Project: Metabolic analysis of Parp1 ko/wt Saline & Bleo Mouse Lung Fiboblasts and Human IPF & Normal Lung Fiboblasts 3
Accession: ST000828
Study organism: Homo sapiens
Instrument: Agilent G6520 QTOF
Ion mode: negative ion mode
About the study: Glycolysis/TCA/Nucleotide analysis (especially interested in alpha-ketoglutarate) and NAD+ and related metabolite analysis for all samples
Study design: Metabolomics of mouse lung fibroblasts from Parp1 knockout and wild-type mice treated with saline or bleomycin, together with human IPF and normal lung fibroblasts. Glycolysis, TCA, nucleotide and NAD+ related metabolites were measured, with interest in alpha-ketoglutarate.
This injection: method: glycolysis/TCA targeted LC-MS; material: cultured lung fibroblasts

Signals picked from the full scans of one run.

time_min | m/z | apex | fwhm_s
32.49 | 138.019 | 6.6e2 | 15
32.49 | 423.092 | 6.5e2 | 19
32.49 | 339.031 | 5.2e2 | 6
32.49 | 303.231 | 4.9e2 | 14
32.52 | 288.906 | 1.1e3 | 14
32.52 | 293.175 | 7.0e2 | 15
32.54 | 136.934 | 7.6e2 | 47
32.54 | 177.039 | 7.1e2 | 14
32.54 | 271.158 | 5.5e2 | 12
32.54 | 272.882 | 4.9e2 | 7
32.54 | 331.916 | 4.9e2 | 16
32.54 | 223.021 | 4.6e2 | 19
32.55 | 325.012 | 6.9e2 | 7
32.55 | 347.007 | 4.9e2 | 15
32.57 | 1007.998 | 9.7e2 | 118
32.57 | 828.994 | 4.5e2 | 15
32.59 | 209.933 | 8.9e2 | 52
32.59 | 593.975 | 7.8e2 | 9
32.60 | 435.079 | 1.1e3 | 7
32.60 | 269.247 | 7.7e2 | 8
32.60 | 187.096 | 7.4e2 | 13
32.62 | 113.021 | 5.5e2 | 51
32.62 | 234.003 | 4.5e2 | 26
32.64 | 183.004 | 6.3e2 | 14
32.64 | 314.904 | 5.9e2 | 31
32.64 | 174.956 | 5.8e2 | 32
32.64 | 982.425 | 4.6e2 | 8
32.65 | 357.932 | 7.5e2 | 67
32.65 | 176.986 | 7.3e2 | 19
32.65 | 709.940 | 5.5e2 | 93
32.65 | 1080.008 | 4.6e2 | 30
32.69 | 312.906 | 1.0e3 | 22
32.69 | 151.048 | 5.0e2 | 19
32.70 | 347.010 | 6.3e2 | 11
32.70 | 262.061 | 6.0e2 | 30
32.72 | 288.909 | 1.0e3 | 39
32.74 | 142.019 | 4.6e2 | 9
32.75 | 197.805 | 4.5e2 | 12
32.77 | 311.168 | 1.0e3 | 60
32.79 | 209.931 | 7.2e2 | 7
